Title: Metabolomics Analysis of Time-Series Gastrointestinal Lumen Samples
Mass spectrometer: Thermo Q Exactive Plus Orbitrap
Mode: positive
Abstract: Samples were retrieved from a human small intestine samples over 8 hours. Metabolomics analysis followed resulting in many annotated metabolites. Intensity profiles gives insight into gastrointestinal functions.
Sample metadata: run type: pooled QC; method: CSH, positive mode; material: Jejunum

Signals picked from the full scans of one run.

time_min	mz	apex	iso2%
12.23	172.1338	1.6e5	-
12.24	401.3754	3.0e5	-
12.24	451.3630	2.3e5	-
12.24	228.2335	1.6e5	-
12.24	372.3210	1.6e5	-
12.25	315.2113	5.9e5	-
12.25	142.0043	4.4e5	-
12.25	141.1392	1.5e5	-
12.26	214.0353	7.6e5	-
12.26	278.2492	1.7e5	-
12.26	252.2331	1.7e5	-
12.26	188.0545	5.1e5	-
12.26	391.3159	2.3e5	-
12.27	241.1745	6.3e5	-
12.27	283.2839	4.5e5	-
12.27	254.2489	2.3e5	-
12.27	372.0479	1.7e5	-
12.27	478.4310	1.7e5	-
12.28	481.4003	2.4e5	-
12.28	371.3647	2.2e5	-
12.29	214.0318	8.4e5	-
12.29	472.4380	1.8e5	-
12.29	344.8674	1.6e5	-
12.29	268.2282	1.5e5	-
12.29	425.4484	1.5e5	-
12.30	397.3805	6.0e5	-
12.30	214.0631	1.9e5	-
12.31	214.1501	7.4e5	-
12.31	227.2074	3.7e5	-
12.31	412.8549	2.5e5	-
12.31	501.4107	2.4e5	-
12.31	125.1079	9.7e5	-
12.31	214.1062	6.6e5	-
12.31	391.2561	2.2e5	-
12.31	342.8701	2.2e5	-
12.31	214.1164	1.7e5	-
12.31	223.2177	1.6e5	-
12.32	214.0347	8.2e5	-
12.34	301.1956	6.5e5	-
12.34	535.4571	1.6e5	-
12.34	139.1235	1.2e6	-
12.34	494.4132	1.1e6	-
12.34	399.3601	1.8e5	-
12.34	304.0604	1.6e5	-
12.35	214.0314	8.1e5	-
12.35	214.1452	6.7e5	-
12.35	367.3374	4.4e5	-
12.35	1047.9498	2.5e5	-
12.35	386.3839	1.9e5	-
12.35	413.3753	1.6e5	-
12.35	478.4309	1.5e5	-
12.36	256.2644	1.6e5	-
12.37	302.1989	1.7e5	-
12.37	216.0807	1.6e5	-
12.38	338.3431	9.9e5	-
12.38	181.1706	2.2e5	-
12.38	1066.9428	1.8e5	-
12.39	214.0343	8.7e5	-
12.39	1101.0729	6.9e5	36
12.39	212.0753	4.3e5	-
12.39	161.1331	2.2e5	-
12.39	123.8961	2.2e5	-
12.39	175.1489	1.6e5	-
12.39	1072.0219	6.1e5	-
12.39	385.3806	6.0e5	-
12.39	214.1130	2.9e5	-
12.39	304.1763	1.9e5	-
12.40	478.3516	1.7e5	-
12.41	209.2021	3.3e5	-
12.41	159.0273	1.7e5	-
12.41	1324.2519	1.6e5	-
12.42	259.1485	5.1e5	14
12.42	142.0044	4.5e5	-
12.42	534.4540	4.2e5	-
12.42	495.4161	1.8e5	-
12.42	158.0354	1.6e5	-
12.43	214.1021	1.3e6	-
12.43	415.3912	2.0e5	-
12.43	548.8304	2.0e5	-
12.44	214.1096	3.4e5	-
12.44	195.1865	3.4e5	-
12.44	312.2548	1.6e5	-
12.45	443.4227	2.0e5	-
12.45	284.9114	2.4e5	-
12.45	391.3158	2.0e5	-
12.46	214.1448	6.2e5	-
12.46	196.1666	4.0e5	-
12.46	1391.3121	3.3e5	-
12.46	359.3284	1.6e5	-
12.47	287.1801	1.9e5	-
12.47	666.8382	1.5e5	-
12.47	239.2257	6.8e5	-
12.47	339.3466	2.4e5	-
12.48	857.7420	1.0e6	19
12.48	283.2756	4.8e5	-
12.48	218.9207	4.5e5	-
12.48	142.0044	4.4e5	-
12.48	1373.2124	3.8e5	25
12.48	1387.2270	2.3e5	-
12.48	588.8216	1.7e5	-
